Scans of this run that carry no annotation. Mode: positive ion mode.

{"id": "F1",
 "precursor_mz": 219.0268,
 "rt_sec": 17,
 "mz": [82.9451, 85.0284, 87.9792, 90.9781, 96.9205, 127.0222, 131.0176, 136.0072, 136.9935, 142.8988, 144.1019, 159.0516, 160.0359, 162.0507, 163.0502, 164.0289, 176.0059, 177.0644, 177.0863, 177.1366, 184.9767, 201.1544, 202.0477, 203.0469, 203.1021, 219.0250],
 "y": [20, 100, 6, 17, 6, 11, 9, 7, 8, 10, 29, 9, 13, 9, 11, 7, 6, 7, 5, 8, 10, 13, 9, 8, 7, 17]}

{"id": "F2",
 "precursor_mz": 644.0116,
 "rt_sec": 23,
 "mz": [80.9480, 124.9554, 135.0064, 164.9242, 166.9179, 175.0514, 185.9676, 191.0831, 194.0217, 196.0367, 203.0549, 210.0501, 220.0680, 222.8785, 224.8792, 270.9509, 313.0709, 325.1124, 335.0981, 376.7317, 392.8589, 398.8787, 403.0212, 473.9725, 474.0537, 501.7777, 524.8000, 644.0132],
 "y": [8, 4, 13, 7, 4, 4, 6, 4, 4, 4, 14, 6, 5, 7, 5, 8, 5, 4, 4, 5, 4, 4, 4, 6, 5, 4, 4, 100]}

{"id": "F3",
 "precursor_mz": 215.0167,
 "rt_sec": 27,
 "mz": [109.0977, 112.9604, 122.0171, 125.0170, 132.1022, 132.9348, 134.9670, 137.1341, 149.9373, 166.9465, 172.9913, 174.0292, 188.0580, 193.0011, 198.0448, 208.9547, 215.0196],
 "y": [6, 8, 6, 9, 8, 8, 6, 8, 14, 8, 7, 9, 5, 5, 9, 6, 100]}

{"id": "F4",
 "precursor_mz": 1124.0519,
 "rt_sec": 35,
 "mz": [113.0231, 146.0658, 161.0224, 199.0956, 200.1309, 203.0529, 204.0618, 205.0644, 205.0982, 210.0532, 211.0933, 226.0462, 418.8378, 531.1428, 537.8531, 613.8702, 655.9766, 677.9926, 683.8290, 694.6700, 778.7048, 791.6238, 794.4234, 820.1505, 922.0254, 943.7860, 944.0049, 996.0022],
 "y": [7, 11, 12, 9, 12, 100, 24, 15, 15, 10, 9, 25, 8, 8, 13, 9, 9, 9, 9, 8, 8, 8, 11, 9, 9, 9, 28, 9]}

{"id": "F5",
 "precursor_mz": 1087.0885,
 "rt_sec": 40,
 "mz": [151.0041, 166.0881, 169.0869, 229.9211, 249.0088, 267.0046, 321.9318, 349.9831, 431.8702, 433.9248, 454.9303, 484.8922, 502.9651, 545.9482, 571.7411, 583.4537, 677.9807, 768.3950, 789.8910, 789.9829, 791.0681, 921.8757, 922.0062, 923.0124, 924.0449, 944.0048, 1031.9429],
 "y": [3, 14, 3, 4, 3, 3, 3, 5, 4, 3, 3, 4, 3, 3, 3, 4, 9, 3, 3, 3, 4, 4, 100, 26, 5, 13, 4]}

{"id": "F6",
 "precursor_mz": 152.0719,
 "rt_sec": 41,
 "mz": [90.9032, 93.0311, 94.0299, 95.0159, 104.9608, 106.9926, 110.0580, 125.0590, 133.0954, 152.0702],
 "y": [4, 9, 11, 10, 7, 6, 23, 7, 9, 100]}

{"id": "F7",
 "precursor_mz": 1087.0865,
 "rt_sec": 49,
 "mz": [120.0806, 140.0711, 149.9457, 166.0886, 248.9188, 321.9225, 439.9978, 545.9612, 677.9924, 789.9934, 922.0103, 922.9196, 923.0095, 923.9933],
 "y": [12, 3, 4, 23, 7, 4, 4, 4, 3, 4, 100, 4, 21, 6]}

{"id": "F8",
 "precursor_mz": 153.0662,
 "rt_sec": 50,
 "mz": [93.0282, 95.0146, 97.0060, 108.0430, 109.1018, 124.1087, 133.9234, 135.0215, 135.0546, 143.8907, 153.0683],
 "y": [6, 10, 7, 10, 8, 5, 6, 7, 6, 7, 100]}

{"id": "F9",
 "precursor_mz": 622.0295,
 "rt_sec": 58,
 "mz": [125.9927, 210.9252, 227.9212, 243.9358, 245.9378, 248.9149, 248.9799, 267.9377, 273.9414, 285.9500, 289.9956, 291.0142, 292.9228, 309.9562, 331.9466, 351.9572, 391.9928, 393.9559, 413.9734, 415.9712, 455.9829, 457.9907, 477.9874, 495.9904, 540.0121, 541.0084, 558.0231, 622.0281],
 "y": [1, 1, 3, 2, 3, 2, 2, 2, 1, 1, 1, 1, 1, 1, 2, 2, 1, 1, 1, 2, 1, 1, 3, 1, 10, 1, 3, 100]}

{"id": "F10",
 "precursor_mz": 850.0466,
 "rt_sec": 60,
 "mz": [111.9822, 132.9972, 175.9892, 210.0477, 216.9604, 225.9285, 228.9042, 235.9811, 255.9240, 257.9375, 299.9241, 315.9422, 319.9357, 377.0088, 382.9061, 429.0202, 431.9436, 453.1090, 548.9545, 594.0230, 644.5775, 675.9789, 676.9850, 693.9900, 756.0342, 808.0081, 809.0019, 850.0488],
 "y": [5, 4, 6, 4, 4, 5, 3, 4, 3, 6, 6, 4, 6, 5, 4, 3, 5, 4, 4, 4, 3, 6, 4, 7, 5, 100, 23, 16]}

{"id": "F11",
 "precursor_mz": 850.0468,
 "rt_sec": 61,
 "mz": [80.9485, 143.0535, 148.9697, 185.9471, 228.9094, 257.9522, 258.9665, 288.0012, 317.9349, 327.9906, 349.9887, 368.9814, 391.9888, 413.9617, 513.8782, 543.9521, 543.9790, 552.0215, 585.0406, 655.9666, 675.9836, 695.2485, 707.3787, 806.0458, 808.0007, 809.0120, 809.9935, 850.0435],
 "y": [3, 4, 3, 6, 6, 3, 3, 4, 4, 3, 4, 3, 3, 6, 4, 5, 5, 4, 4, 4, 10, 4, 4, 3, 100, 15, 9, 18]}

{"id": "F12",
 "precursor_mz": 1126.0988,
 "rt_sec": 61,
 "mz": [117.0641, 118.0634, 136.0722, 144.0785, 146.0614, 160.0978, 168.9447, 188.0725, 189.0777, 193.0685, 203.0553, 205.0980, 206.0990, 209.0903, 209.1104, 217.0840, 238.9574, 249.0777, 341.9306, 468.1264, 470.7515, 565.9675, 570.4233, 648.7247, 921.9424, 922.0113, 944.0091, 1041.9287],
 "y": [4, 6, 4, 6, 15, 4, 3, 100, 4, 4, 3, 69, 7, 5, 4, 5, 4, 3, 3, 5, 3, 6, 5, 4, 4, 22, 7, 3]}

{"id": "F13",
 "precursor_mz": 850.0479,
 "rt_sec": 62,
 "mz": [182.9664, 227.9324, 229.9189, 236.9577, 245.9377, 247.9349, 254.9699, 266.9268, 267.9957, 299.9298, 302.0026, 319.9322, 346.9974, 429.9596, 431.9469, 441.3698, 467.9641, 469.9705, 543.9581, 563.9623, 584.0399, 612.3846, 675.9735, 808.0016, 808.9555, 809.0130, 810.0065, 850.0483],
 "y": [4, 4, 4, 6, 14, 4, 8, 5, 4, 8, 4, 7, 4, 5, 5, 4, 4, 4, 8, 6, 4, 4, 5, 100, 4, 19, 12, 26]}

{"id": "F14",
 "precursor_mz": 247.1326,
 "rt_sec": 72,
 "mz": [84.0491, 84.9592, 102.0551, 118.0855, 119.0893, 122.9140, 127.9582, 131.9313, 132.1031, 137.9678, 142.9807, 145.0212, 146.0530, 159.0264, 159.9678, 161.0229, 161.0553, 162.9726, 169.0441, 186.1045, 188.0700, 188.9167, 190.9415, 204.0264, 210.8275, 230.0795, 234.9770, 239.0411],
 "y": [12, 40, 19, 34, 17, 12, 16, 12, 14, 27, 17, 15, 12, 18, 14, 21, 12, 17, 15, 12, 100, 18, 16, 16, 13, 14, 16, 14]}

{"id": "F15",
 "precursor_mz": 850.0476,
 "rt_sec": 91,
 "mz": [149.9746, 154.9969, 182.9675, 209.0821, 209.9466, 225.9318, 227.0766, 227.9284, 234.9630, 252.9721, 254.9775, 275.9945, 299.9285, 317.9338, 402.9405, 451.9392, 456.9508, 471.9668, 500.0452, 523.9543, 552.0092, 563.9656, 564.9636, 655.9661, 675.9827, 807.9986, 808.9996, 850.0490],
 "y": [5, 6, 6, 5, 7, 17, 8, 13, 7, 5, 6, 9, 10, 5, 7, 7, 5, 5, 6, 5, 6, 6, 5, 12, 17, 100, 34, 25]}

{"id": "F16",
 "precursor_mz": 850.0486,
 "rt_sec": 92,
 "mz": [133.0645, 217.9610, 221.9454, 225.9198, 246.9164, 248.9153, 249.9229, 257.9718, 269.9385, 297.9650, 307.9672, 315.0587, 339.9497, 340.9344, 348.9723, 376.9492, 454.9416, 505.7248, 562.0016, 609.6781, 656.0047, 675.9730, 689.6426, 695.9964, 729.8862, 807.9963, 809.0012, 850.0543],
 "y": [4, 6, 5, 5, 9, 4, 5, 4, 4, 6, 4, 4, 4, 6, 6, 6, 4, 4, 5, 5, 4, 5, 5, 12, 4, 100, 35, 27]}

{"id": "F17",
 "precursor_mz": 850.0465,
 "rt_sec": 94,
 "mz": [225.9306, 248.9187, 254.9691, 297.9312, 299.9262, 319.9326, 411.9678, 543.9625, 622.9247, 655.9759, 675.9871, 807.9988, 808.9996, 810.0458, 850.0470],
 "y": [3, 5, 3, 4, 6, 8, 3, 4, 3, 5, 5, 100, 18, 3, 17]}

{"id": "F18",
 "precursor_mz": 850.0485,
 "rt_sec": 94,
 "mz": [155.9843, 167.9384, 171.9954, 175.9882, 183.9496, 185.9534, 218.0180, 225.9256, 245.9361, 257.9879, 299.9228, 308.1883, 340.9313, 411.9287, 543.9554, 568.8198, 629.9205, 635.9508, 675.9760, 678.4316, 683.0795, 797.7894, 807.8089, 807.9998, 808.0845, 808.9961, 810.0025, 850.0422],
 "y": [3, 6, 3, 8, 4, 3, 4, 4, 8, 4, 4, 4, 3, 4, 6, 3, 3, 4, 13, 3, 4, 4, 3, 100, 4, 14, 7, 16]}

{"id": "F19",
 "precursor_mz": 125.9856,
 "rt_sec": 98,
 "mz": [84.9595, 93.0219, 100.9896, 106.9436, 108.0472],
 "y": [100, 12, 10, 7, 11]}

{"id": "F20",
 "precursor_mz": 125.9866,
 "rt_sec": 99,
 "mz": [80.0506, 83.0103, 84.9607, 99.0037, 99.0480, 102.0148, 102.9729, 106.9397, 120.9688],
 "y": [18, 9, 100, 13, 8, 14, 30, 4, 6]}

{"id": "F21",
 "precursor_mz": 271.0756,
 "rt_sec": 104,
 "mz": [121.0298, 121.0528, 130.0520, 135.1173, 140.0165, 141.0230, 141.0574, 142.0126, 143.0055, 150.9408, 166.0312, 168.0562, 182.0263, 183.0312, 189.0014, 192.1021, 208.0383, 211.1111, 211.9467, 218.0154, 225.0668, 227.0663, 229.0597, 238.0127, 247.0880, 254.0555, 269.2825, 271.0733],
 "y": [9, 9, 9, 7, 100, 10, 9, 7, 9, 9, 25, 8, 87, 12, 10, 10, 21, 9, 9, 8, 9, 12, 8, 6, 6, 32, 7, 50]}

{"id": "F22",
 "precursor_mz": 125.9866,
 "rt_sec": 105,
 "mz": [84.9588, 88.9313, 92.0259, 97.0003, 97.0779, 99.0025, 102.9684, 105.0390, 106.9426, 109.0316, 115.0115],
 "y": [100, 5, 16, 16, 12, 9, 38, 14, 15, 12, 15]}

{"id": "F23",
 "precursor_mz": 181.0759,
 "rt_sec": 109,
 "mz": [88.9322, 89.9424, 97.9683, 113.9395, 113.9606, 115.9422, 115.9782, 123.0193, 123.0785, 125.9558, 134.9736, 135.0025, 137.0774, 138.0671, 139.9634, 139.9833, 140.9666, 141.9599, 148.9761, 155.9710, 157.9731, 159.9680, 162.0980, 164.0601, 164.9901, 165.0913, 177.9798, 181.0723],
 "y": [7, 23, 5, 6, 7, 7, 7, 9, 7, 4, 13, 6, 7, 18, 16, 5, 8, 75, 13, 7, 19, 61, 5, 8, 10, 6, 21, 100]}

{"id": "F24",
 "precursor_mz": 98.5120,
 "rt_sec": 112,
 "mz": [77.9990, 79.9956, 84.9605, 87.0042, 88.0242, 94.0262, 96.0092, 96.0407],
 "y": [16, 5, 12, 100, 17, 11, 33, 11]}

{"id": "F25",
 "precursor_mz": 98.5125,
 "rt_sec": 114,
 "mz": [79.0218, 87.0037, 88.0187, 90.9469, 96.0109],
 "y": [9, 100, 10, 7, 27]}

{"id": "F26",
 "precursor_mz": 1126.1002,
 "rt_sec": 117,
 "mz": [118.0605, 132.0837, 144.0797, 146.0598, 147.0668, 170.0608, 188.0711, 189.0737, 205.0976, 206.1002, 207.1036, 677.9716, 922.0045, 923.0153],
 "y": [3, 4, 7, 13, 5, 4, 98, 12, 100, 7, 4, 3, 22, 7]}

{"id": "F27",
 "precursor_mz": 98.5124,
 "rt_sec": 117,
 "mz": [77.9967, 87.0042, 88.0234, 95.0139, 96.0103],
 "y": [6, 100, 13, 11, 80]}

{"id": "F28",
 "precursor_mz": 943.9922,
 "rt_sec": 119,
 "mz": [197.0845, 204.0928, 227.0818, 249.0633, 250.0646, 251.0383, 299.1555, 354.9828, 358.9733, 417.9353, 437.9276, 474.0660, 498.4810, 538.0538, 623.0175, 635.0351, 636.2596, 639.8423, 642.1008, 643.6943, 650.0261, 704.9669, 776.1284, 776.5815, 817.6555, 849.5620, 873.9706, 943.9896],
 "y": [12, 16, 14, 19, 11, 12, 13, 12, 10, 13, 10, 17, 10, 15, 12, 13, 14, 10, 11, 12, 10, 13, 12, 15, 13, 10, 10, 100]}

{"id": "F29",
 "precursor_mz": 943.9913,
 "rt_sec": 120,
 "mz": [188.0770, 227.0839, 331.0319, 362.7820, 435.9426, 450.1067, 466.9694, 498.8524, 507.0653, 526.7073, 529.3634, 561.9818, 586.4918, 612.5605, 622.9893, 630.5961, 657.9922, 675.0297, 684.1468, 688.1300, 728.1329, 749.9950, 758.1328, 769.8923, 791.9158, 812.1379, 922.0161, 943.9911],
 "y": [15, 11, 9, 9, 9, 10, 9, 12, 9, 13, 10, 12, 9, 15, 10, 10, 10, 12, 10, 9, 10, 9, 11, 9, 12, 10, 14, 100]}

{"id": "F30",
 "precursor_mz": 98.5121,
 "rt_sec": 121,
 "mz": [86.9715, 87.0045, 87.0242, 87.0659, 88.0253, 95.0147, 96.0116],
 "y": [11, 100, 13, 14, 22, 22, 33]}

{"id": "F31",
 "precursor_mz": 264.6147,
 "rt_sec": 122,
 "mz": [97.1001, 98.0985, 103.0530, 110.0701, 111.0575, 118.0701, 135.1176, 144.0631, 146.0614, 150.0697, 159.0905, 163.9728, 170.0621, 179.0504, 181.0061, 187.0468, 188.0707, 189.0747, 190.9969, 205.0987, 206.1019, 207.8658, 208.7852, 231.0075, 242.1006, 244.2267, 255.1275, 256.0992],
 "y": [6, 8, 6, 7, 8, 8, 9, 11, 33, 8, 14, 7, 21, 13, 7, 10, 100, 26, 7, 75, 10, 6, 7, 7, 7, 7, 11, 21]}

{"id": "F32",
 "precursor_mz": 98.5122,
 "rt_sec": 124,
 "mz": [77.9975, 81.9403, 87.0046, 95.9865, 96.0088, 97.0088],
 "y": [13, 19, 70, 4, 100, 16]}

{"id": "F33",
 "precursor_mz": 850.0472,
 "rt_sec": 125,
 "mz": [155.9825, 174.0008, 175.9865, 183.0979, 212.9158, 249.0694, 317.9435, 329.0001, 335.9486, 336.0714, 348.9777, 460.9777, 495.9549, 536.9241, 543.9580, 552.0138, 556.9963, 655.9652, 671.1227, 675.9722, 681.0609, 685.9646, 807.9974, 808.9931, 850.0557],
 "y": [3, 3, 9, 3, 7, 4, 3, 3, 3, 4, 3, 3, 3, 3, 3, 3, 3, 3, 4, 4, 3, 4, 100, 16, 17]}

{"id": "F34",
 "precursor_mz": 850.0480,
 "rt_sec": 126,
 "mz": [166.0246, 175.9943, 212.9137, 227.9254, 240.8035, 246.9250, 249.8905, 250.9141, 266.9217, 268.9259, 276.9685, 323.1324, 339.9137, 354.0002, 355.9491, 372.9568, 416.9294, 425.1754, 452.9569, 522.4537, 592.9623, 656.0333, 668.0104, 675.9716, 690.6632, 807.9988, 808.9999, 850.0527],
 "y": [4, 5, 5, 6, 3, 7, 4, 9, 5, 5, 4, 4, 3, 6, 3, 4, 4, 4, 4, 4, 4, 4, 4, 7, 4, 100, 24, 12]}

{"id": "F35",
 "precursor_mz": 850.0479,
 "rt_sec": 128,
 "mz": [175.9861, 246.9174, 247.9376, 248.9239, 258.9643, 301.9417, 317.9383, 319.9385, 354.8948, 413.9587, 471.9523, 531.9988, 543.9734, 544.9584, 563.9645, 584.9723, 636.9725, 637.9802, 675.9899, 695.9755, 722.8784, 724.5113, 807.9214, 807.9999, 809.0043, 813.1792, 813.3387, 850.0494],
 "y": [12, 6, 5, 4, 4, 3, 5, 5, 4, 4, 4, 5, 5, 5, 5, 4, 4, 5, 8, 4, 4, 3, 7, 100, 9, 4, 4, 14]}

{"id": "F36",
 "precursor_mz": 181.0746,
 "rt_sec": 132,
 "mz": [90.9469, 95.9731, 97.9677, 98.9457, 105.0362, 106.0357, 107.9483, 108.9550, 113.9633, 118.9421, 122.0599, 123.0427, 123.0813, 124.0495, 125.0539, 130.9660, 135.0498, 139.9657, 141.9611, 147.9909, 159.9717, 162.9379, 169.0706, 173.0130, 179.0510, 181.0747],
 "y": [3, 4, 10, 4, 20, 5, 3, 4, 9, 6, 5, 23, 4, 38, 5, 2, 5, 12, 4, 2, 8, 3, 3, 2, 6, 100]}

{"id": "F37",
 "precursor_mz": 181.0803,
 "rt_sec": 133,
 "mz": [80.0499, 95.9636, 105.0336, 106.0358, 113.9656, 123.0462, 124.0660, 125.9606, 130.9681, 131.9734, 139.9554, 139.9813, 140.9651, 141.9156, 141.9627, 142.0887, 149.0137, 150.9497, 158.9892, 159.9697, 164.0350, 169.0780, 177.9756],
 "y": [10, 11, 100, 20, 27, 27, 19, 9, 9, 31, 9, 9, 13, 4, 84, 10, 10, 13, 11, 87, 13, 11, 18]}

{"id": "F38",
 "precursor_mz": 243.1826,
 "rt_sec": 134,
 "mz": [86.0940, 95.0880, 119.0515, 119.0830, 128.9501, 129.0807, 131.9751, 141.9582, 144.9996, 156.8885, 159.9742, 162.0745, 173.1246, 178.9912, 179.0345, 182.9467, 185.0845, 185.9834, 193.1411, 194.1263, 197.1351, 200.0914, 202.1073, 202.9961, 203.9898, 222.0529, 229.1285, 243.1842],
 "y": [9, 8, 11, 13, 8, 10, 11, 9, 8, 14, 13, 9, 38, 10, 14, 10, 10, 39, 30, 13, 14, 10, 15, 8, 9, 15, 14, 100]}

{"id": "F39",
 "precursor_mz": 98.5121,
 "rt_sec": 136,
 "mz": [77.9953, 82.9946, 87.0051, 88.0039, 88.0200, 94.0256, 96.0103],
 "y": [19, 14, 100, 26, 10, 14, 53]}

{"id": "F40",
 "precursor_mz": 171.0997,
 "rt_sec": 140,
 "mz": [81.0333, 84.9601, 110.9745, 112.9596, 113.9865, 128.9538, 130.9646, 131.9258, 148.9789, 153.0862, 153.1259, 154.0918, 154.1333, 155.1059, 155.9760, 161.0388, 163.0735, 168.8321, 168.9903, 171.1016],
 "y": [8, 10, 10, 11, 8, 11, 13, 11, 10, 14, 9, 10, 15, 9, 29, 4, 8, 4, 14, 100]}

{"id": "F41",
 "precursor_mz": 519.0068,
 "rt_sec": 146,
 "mz": [110.0620, 129.0251, 138.9997, 203.0510, 223.0821, 244.1422, 252.0501, 269.9909, 322.1406, 326.8962, 333.0471, 335.9542, 362.0354, 393.0668, 394.9658, 404.8159, 422.9818, 424.9325, 432.0547, 442.9783, 443.0260, 447.7197, 460.5020, 494.9284, 497.5224, 507.4989, 515.2611, 516.4910],
 "y": [15, 14, 19, 12, 16, 16, 14, 18, 16, 23, 12, 13, 13, 24, 26, 21, 16, 12, 12, 14, 21, 16, 17, 13, 12, 100, 19, 14]}

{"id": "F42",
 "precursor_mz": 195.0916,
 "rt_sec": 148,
 "mz": [92.0567, 116.9746, 121.0490, 123.0413, 134.9592, 135.0449, 138.0687, 141.1342, 153.0751, 158.0425, 169.0640, 171.9583, 174.0566, 177.0765, 184.0649, 195.0896],
 "y": [7, 5, 9, 6, 4, 15, 26, 4, 5, 8, 8, 7, 4, 6, 6, 100]}

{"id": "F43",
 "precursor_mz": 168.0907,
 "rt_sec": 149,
 "mz": [80.9347, 84.9590, 85.9643, 86.9562, 96.0872, 96.9967, 104.0575, 109.0638, 112.0490, 114.0345, 118.0940, 121.0560, 122.0471, 124.0911, 129.0108, 133.1145, 138.0470, 141.0705, 145.0022, 147.0323, 149.0476, 150.1256, 155.0417, 161.9845, 162.0023, 168.0908],
 "y": [10, 100, 11, 7, 14, 9, 7, 8, 10, 13, 10, 35, 12, 10, 8, 14, 11, 12, 10, 10, 13, 13, 14, 10, 6, 86]}

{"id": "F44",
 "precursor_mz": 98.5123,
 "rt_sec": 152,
 "mz": [77.0025, 77.9986, 82.9958, 87.0048, 88.0264, 95.0103, 96.0102, 96.0328],
 "y": [11, 36, 6, 100, 14, 12, 33, 10]}

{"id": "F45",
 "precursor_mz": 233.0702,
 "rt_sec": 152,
 "mz": [83.0877, 84.9591, 88.9868, 94.0386, 95.0864, 107.0806, 112.9894, 113.9658, 117.0939, 125.9675, 125.9866, 143.9961, 147.0316, 148.9764, 151.0055, 153.0277, 165.0458, 174.9918, 183.0543, 187.0675, 192.9447, 200.0363, 205.0733, 206.0135, 209.0380, 223.0857, 227.0573, 233.0703],
 "y": [25, 100, 27, 22, 62, 35, 23, 29, 32, 20, 37, 59, 25, 19, 28, 54, 20, 20, 45, 30, 26, 33, 64, 33, 37, 96, 20, 86]}

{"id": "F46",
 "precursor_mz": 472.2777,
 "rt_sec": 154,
 "mz": [110.0749, 113.0939, 129.1061, 135.0970, 140.0852, 155.0801, 185.1627, 189.0454, 199.9969, 213.1570, 226.1524, 239.0041, 254.1511, 255.1504, 256.9389, 302.1977, 326.9229, 328.9359, 330.1056, 339.2415, 367.2353, 368.2405, 445.0053, 450.9483, 452.0492, 459.1897, 470.2460, 472.2830],
 "y": [8, 10, 16, 9, 8, 57, 14, 8, 9, 16, 13, 7, 42, 11, 7, 6, 10, 7, 7, 15, 10, 7, 8, 7, 7, 7, 7, 100]}

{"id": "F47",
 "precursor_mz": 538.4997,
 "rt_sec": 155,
 "mz": [106.0250, 129.1027, 162.0643, 182.9725, 185.0978, 198.0670, 232.9929, 257.1215, 269.0076, 295.1127, 318.0978, 324.0136, 335.0038, 336.0151, 346.9452, 402.8745, 431.8192, 453.9345, 456.9568, 466.8276, 498.4923, 507.4264, 507.4931, 507.9480, 508.8303, 509.1451, 517.0096, 519.0101],
 "y": [16, 16, 15, 22, 14, 18, 15, 16, 14, 14, 16, 15, 19, 16, 18, 14, 21, 13, 14, 15, 35, 24, 100, 13, 13, 14, 20, 24]}

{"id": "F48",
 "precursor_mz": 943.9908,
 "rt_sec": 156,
 "mz": [97.0455, 115.0459, 125.0247, 129.1028, 168.0649, 171.0981, 178.0485, 186.0741, 203.0903, 204.0919, 215.0545, 292.1042, 308.0586, 342.1299, 366.1482, 379.9847, 434.8603, 487.0818, 508.0052, 565.7861, 712.9419, 727.0535, 733.0988, 760.4393, 801.9451, 827.0916, 911.8135, 943.9870],
 "y": [8, 13, 10, 8, 8, 9, 8, 10, 8, 12, 13, 22, 8, 9, 11, 10, 8, 10, 11, 9, 8, 8, 11, 8, 10, 9, 10, 100]}

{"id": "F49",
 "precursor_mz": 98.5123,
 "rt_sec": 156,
 "mz": [78.0006, 87.0046, 96.0082, 97.0105],
 "y": [52, 100, 82, 13]}

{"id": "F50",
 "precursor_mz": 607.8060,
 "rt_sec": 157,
 "mz": [102.0560, 120.0660, 163.0062, 172.0643, 229.9824, 251.1166, 253.1154, 265.1035, 320.9614, 321.2287, 323.0283, 349.0406, 412.0926, 423.7540, 456.1728, 462.0158, 482.7254, 491.7333, 492.2254, 493.2327, 528.2766, 531.7687, 534.2717, 543.2795, 548.2737, 549.2689, 551.1537, 607.8066],
 "y": [55, 31, 17, 18, 19, 41, 23, 17, 21, 24, 21, 21, 23, 18, 20, 17, 19, 32, 18, 20, 24, 17, 22, 24, 36, 29, 27, 100]}

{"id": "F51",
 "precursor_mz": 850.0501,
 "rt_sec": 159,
 "mz": [185.0827, 225.9326, 228.9064, 232.9876, 236.9566, 243.9397, 245.9368, 265.0206, 266.9271, 280.9862, 288.0036, 299.9298, 322.9261, 340.9488, 357.0799, 359.9391, 382.9799, 438.0251, 460.9859, 469.9764, 543.9713, 558.9611, 675.9791, 695.9917, 802.9421, 808.0009, 808.9988, 850.0516],
 "y": [4, 3, 4, 6, 5, 4, 4, 3, 6, 4, 7, 7, 6, 4, 4, 5, 4, 5, 5, 3, 6, 3, 12, 7, 4, 100, 10, 10]}

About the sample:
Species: Homo sapiens
MS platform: maXis 4G
Preparation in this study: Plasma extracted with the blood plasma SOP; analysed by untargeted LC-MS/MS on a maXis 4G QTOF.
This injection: material: blood plasma; clinical group: healthy
Project: Nobel twin study blood plasma
